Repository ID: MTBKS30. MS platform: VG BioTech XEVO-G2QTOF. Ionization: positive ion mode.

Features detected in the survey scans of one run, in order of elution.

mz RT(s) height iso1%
223.987 500 1.6e2 -
211.172 500 1.1e2 -
111.518 500 2.3e2 -
169.975 500 1.2e2 -
142.122 501 2.0e2 -
251.139 501 1.4e2 -
112.520 501 1.9e2 -
224.164 501 2.9e2 -
163.037 501 2.2e2 -
224.155 501 2.0e2 -
153.128 501 1.8e2 -
128.951 501 1.3e2 -
253.219 501 1.1e2 -
156.990 502 1.7e2 -
128.107 502 1.5e2 -
165.982 502 1.2e2 -
151.036 502 1.1e2 -
91.503 502 2.3e2 -
147.929 502 1.6e2 -
251.201 503 1.7e2 27
94.044 503 1.6e2 -
367.158 503 1.5e2 -
335.195 503 1.4e2 -
211.166 503 1.2e2 -
367.144 503 1.1e2 -
130.966 503 1.4e2 -
148.059 503 1.3e2 -
261.223 503 1.2e2 -
169.977 503 1.8e2 -
449.108 503 1.6e2 -
131.532 503 1.3e2 -
182.961 503 1.2e2 -
101.069 503 1.3e2 -
156.994 503 1.3e2 -
140.998 504 1.5e2 -
195.997 504 1.4e2 -
148.062 504 1.3e2 -
142.990 504 1.3e2 -
90.502 504 2.2e2 -
149.925 504 1.1e2 -
279.233 505 3.4e2 -
190.955 505 1.5e2 -
130.049 505 1.4e2 -
165.979 505 1.1e2 -
224.161 505 2.7e2 -
113.016 505 2.7e2 -
223.985 505 1.4e2 -
109.521 505 1.4e2 -
94.043 505 1.3e2 -
281.251 505 1.3e2 -
91.503 507 1.6e2 -
335.200 507 1.8e2 -
132.530 507 1.2e2 -
381.079 507 1.2e2 -
153.125 507 1.4e2 -
102.034 507 1.2e2 -
140.995 508 1.8e2 -
186.979 508 2.6e2 -
90.502 508 2.6e2 -
188.958 508 1.4e2 -
209.191 508 1.1e2 -
281.245 508 2.6e2 -
158.965 508 2.0e2 -
188.961 508 1.2e2 -
195.175 508 2.1e2 -
148.062 508 1.8e2 -
186.953 508 1.2e2 -
353.207 509 1.2e2 -
112.517 509 2.4e2 -
147.930 509 1.4e2 -
227.201 509 1.8e2 -
142.125 509 1.1e2 -
115.963 509 1.2e2 -
91.508 509 1.2e2 -
297.239 510 2.3e2 -
195.172 510 2.1e2 -
335.193 510 1.6e2 -
113.013 510 2.0e2 -
131.534 510 1.5e2 -
140.992 510 1.2e2 -
188.954 511 1.9e2 -
190.957 511 1.5e2 -
151.032 511 1.2e2 -
153.127 511 1.2e2 -
110.019 511 3.2e2 -
149.929 511 2.0e2 -
223.982 511 1.5e2 -
224.159 511 2.3e2 -
130.965 512 1.4e2 -
140.996 512 1.5e2 -
163.038 512 3.2e2 -
281.253 512 2.0e2 -
156.994 512 1.6e2 -
186.960 512 1.2e2 -
564.408 512 1.4e2 -
186.982 513 2.6e2 -
188.962 513 1.7e2 -
165.978 513 1.2e2 -
227.194 513 1.2e2 -
335.200 513 2.4e2 -
151.035 513 1.9e2 -
111.517 513 1.4e2 -
113.014 514 1.7e2 -
91.501 514 1.5e2 -
151.030 514 1.4e2 -
131.533 514 1.4e2 -
148.060 514 1.4e2 -
213.186 514 1.3e2 -
94.043 514 1.2e2 -
182.958 514 2.2e2 -
142.121 514 1.3e2 -
297.242 514 2.8e2 -
141.980 515 1.3e2 -
186.950 515 1.2e2 -
130.046 515 2.2e2 -
279.228 515 1.7e2 -
186.955 515 1.4e2 -
281.242 515 1.1e2 -
227.206 515 1.5e2 -
293.212 515 1.3e2 -
295.224 515 1.2e2 -
282.252 515 1.2e2 -
163.035 516 2.3e2 -
293.204 517 1.6e2 -
160.096 517 1.2e2 -
195.993 517 1.8e2 -
130.050 518 3.0e2 -
112.518 518 3.0e2 -
128.950 518 1.2e2 -
199.172 518 1.8e2 -
141.983 518 1.7e2 -
158.961 519 3.3e2 -
281.245 519 2.6e2 -
113.017 519 2.5e2 -
279.231 519 3.7e2 -
335.200 519 1.9e2 -
227.203 519 1.7e2 -
156.986 519 1.4e2 -
171.148 519 1.2e2 -
182.964 519 1.3e2 -
148.059 519 1.4e2 -
297.250 519 1.4e2 -
165.988 519 1.2e2 -
139.986 520 3.7e2 -
139.990 520 2.1e2 -
293.214 520 1.4e2 -
94.044 520 1.6e2 -
190.954 520 1.4e2 -
141.980 521 1.8e2 -
256.917 521 1.3e2 -
110.017 521 2.5e2 -
518.320 521 2.5e2 -
156.988 521 1.7e2 -
224.156 521 1.7e2 -
329.248 521 1.3e2 -
186.956 521 1.5e2 -
140.994 521 1.7e2 -
130.052 522 1.5e2 -
224.163 522 2.1e2 -
190.958 522 2.1e2 -
131.535 522 1.8e2 -
195.994 523 1.4e2 -
186.975 523 2.1e2 -
140.996 523 1.9e2 -
182.985 523 1.3e2 -
279.233 523 3.3e2 -
518.325 523 2.4e2 -
199.169 523 1.1e2 -
142.124 523 1.9e2 -
141.984 523 1.7e2 -
147.933 523 1.3e2 -
281.254 523 1.3e2 -
224.167 524 2.6e2 -
297.244 524 2.3e2 -
128.105 524 1.5e2 -
113.015 524 3.1e2 -
156.990 524 1.9e2 -
149.932 524 1.3e2 -
182.963 524 1.2e2 -
281.246 524 2.3e2 -
151.035 524 2.0e2 -
130.048 525 2.0e2 -
113.017 525 1.9e2 -
188.961 525 1.6e2 -
91.501 525 1.2e2 -
335.200 525 1.4e2 -
147.928 525 1.8e2 -
227.201 526 1.3e2 -
102.033 526 1.2e2 -
149.925 526 1.2e2 -
111.522 527 3.8e2 -
112.518 527 2.4e2 -
151.029 527 1.6e2 -
225.185 527 1.5e2 -
158.964 528 2.2e2 -
94.044 528 1.7e2 -
109.521 528 1.7e2 -
195.993 528 1.1e2 -
113.012 528 1.6e2 -
141.981 528 1.6e2 -
279.226 528 3.0e2 31
281.249 528 2.6e2 -
224.163 529 2.9e2 -
142.120 529 1.4e2 -
279.233 529 3.2e2 -
186.979 529 2.2e2 -
141.985 529 2.0e2 -
142.085 529 1.2e2 -
160.094 529 1.2e2 -
148.057 529 1.6e2 -
165.985 529 1.2e2 -
171.150 530 2.0e2 -
91.507 530 1.2e2 -
147.929 530 1.5e2 -
153.129 530 1.2e2 -
131.533 531 1.6e2 -
91.504 531 2.8e2 -
335.195 531 2.1e2 -
297.248 531 1.8e2 -
186.979 531 2.0e2 -
251.138 531 1.5e2 -
223.983 531 1.4e2 -
190.960 531 1.2e2 -
279.227 531 3.0e2 -
188.957 531 2.1e2 -
158.960 532 2.1e2 -
111.520 532 3.0e2 -
224.164 532 2.3e2 -
449.105 532 1.3e2 -
165.979 532 1.1e2 -
213.183 532 1.1e2 -
163.039 533 2.6e2 -
225.186 533 1.3e2 -
171.141 533 1.3e2 -
112.523 533 1.1e2 -
182.960 533 2.2e2 -
284.913 533 1.8e2 -
190.955 533 1.3e2 -
89.007 533 1.1e2 -
151.034 533 1.2e2 -
102.034 534 1.2e2 -
141.981 534 1.6e2 -
169.972 534 1.2e2 -
297.243 535 2.2e2 -
112.518 535 2.2e2 -
147.931 535 1.4e2 -
141.985 535 2.2e2 -
277.216 536 1.5e2 -
163.044 536 1.3e2 -
110.021 536 1.8e2 -
227.197 536 1.2e2 -
186.974 536 1.6e2 -
297.240 538 2.0e2 -
251.137 538 1.6e2 -
279.230 539 2.6e2 -
353.217 539 1.7e2 -
284.907 539 1.3e2 -
114.015 539 1.2e2 -
142.121 539 1.8e2 -
190.955 539 1.9e2 -
199.169 539 2.2e2 -
160.097 539 1.8e2 -
94.043 539 1.6e2 -
112.518 540 2.6e2 -
186.980 540 2.7e2 -
156.991 540 2.3e2 -
158.958 540 2.0e2 -
149.929 540 1.7e2 -
281.246 540 3.1e2 -
131.534 540 1.4e2 -
224.167 540 3.1e2 -
91.506 540 2.4e2 -
297.249 540 1.7e2 -
147.929 540 1.2e2 -
225.190 541 1.3e2 -
165.982 541 1.2e2 -
163.038 541 2.4e2 -
190.960 541 1.8e2 -
182.962 541 1.2e2 -
113.101 541 1.1e2 -
141.982 541 2.7e2 -
255.229 541 1.6e2 -
355.097 541 1.3e2 -
91.502 542 2.3e2 -
158.961 542 2.5e2 -
110.020 542 2.9e2 -
140.994 542 1.8e2 -
151.033 542 1.4e2 -
148.063 542 1.1e2 -
223.985 542 2.1e2 -
94.045 542 1.1e2 -
131.536 543 2.4e2 -
224.155 543 1.4e2 -
148.059 544 2.1e2 -
132.530 544 1.4e2 -
190.954 544 1.4e2 -
102.033 544 1.1e2 -
223.990 544 1.6e2 -
113.019 544 2.0e2 -
279.239 544 1.6e2 -
337.270 545 2.0e2 -
114.015 545 1.6e2 -
224.164 545 3.4e2 -
130.049 545 2.2e2 -
284.328 545 1.7e2 -
255.227 545 1.7e2 -
479.300 545 1.6e2 -
128.106 545 1.4e2 -
284.332 546 2.1e2 -
91.506 546 2.3e2 -
153.130 546 2.1e2 -
139.992 546 1.2e2 -
141.983 546 2.1e2 -
94.044 546 1.6e2 -
186.977 546 1.4e2 -
102.033 546 1.3e2 -
284.909 546 1.3e2 -
140.999 546 1.2e2 -
188.960 547 1.6e2 -
163.042 548 2.0e2 -
156.987 548 1.9e2 -
153.127 548 1.2e2 -
281.252 549 1.5e2 -
199.171 549 1.3e2 -
521.345 549 2.7e2 -
171.146 549 1.4e2 -
223.985 550 2.2e2 -
449.103 550 1.2e2 -
188.955 550 1.9e2 -
101.069 550 1.6e2 -
261.219 550 1.5e2 -
195.994 550 1.4e2 -
213.182 550 1.2e2 -
141.986 550 1.8e2 -
335.262 550 1.4e2 -
354.282 550 1.3e2 -
354.270 551 1.8e2 -
279.238 551 1.4e2 -
311.256 551 1.1e2 -
160.985 551 1.1e2 -
112.521 551 2.2e2 -
141.983 551 1.8e2 -
279.225 551 1.5e2 -
169.978 551 1.2e2 -
255.232 552 2.6e2 -
251.142 552 2.0e2 -
147.929 552 1.4e2 -
149.931 552 1.7e2 -
553.275 552 1.7e2 -
354.265 552 1.1e2 -
186.955 552 1.4e2 -
131.531 553 1.7e2 -
223.992 553 1.3e2 -
353.208 553 1.2e2 -
149.927 553 1.5e2 -
143.961 553 1.2e2 -
130.050 554 2.4e2 -
284.912 554 2.0e2 -
143.956 554 1.5e2 -
195.994 554 1.4e2 -
281.254 554 2.0e2 -
648.210 554 1.4e2 -
381.080 554 1.2e2 -
156.989 555 1.9e2 -
251.135 555 1.3e2 -
114.017 555 1.2e2 -
186.980 555 3.3e2 -
110.020 555 2.3e2 -
281.247 555 2.1e2 -
142.991 555 1.6e2 -
113.016 555 3.1e2 -
311.265 555 1.2e2 -
147.935 555 1.5e2 -
186.984 556 1.7e2 -
160.095 556 1.5e2 -
90.506 556 3.8e2 -
131.531 556 1.3e2 -
141.985 556 1.7e2 -
251.140 557 1.6e2 -
176.090 557 1.2e2 -
142.122 557 2.1e2 -
521.337 558 3.8e2 -
224.165 558 2.9e2 -
94.044 558 2.6e2 -
227.197 558 2.3e2 -
190.956 558 2.0e2 -
521.355 558 1.8e2 -
148.061 558 1.6e2 -
223.985 558 1.5e2 -
213.182 558 1.1e2 -
163.041 559 3.3e2 -
156.993 559 1.3e2 -
121.065 559 1.1e2 -
132.529 559 1.4e2 -
326.373 559 1.1e2 -
131.532 559 2.4e2 -
91.504 560 2.2e2 -
190.960 560 1.7e2 -
147.930 560 1.5e2 -
267.171 560 1.4e2 -
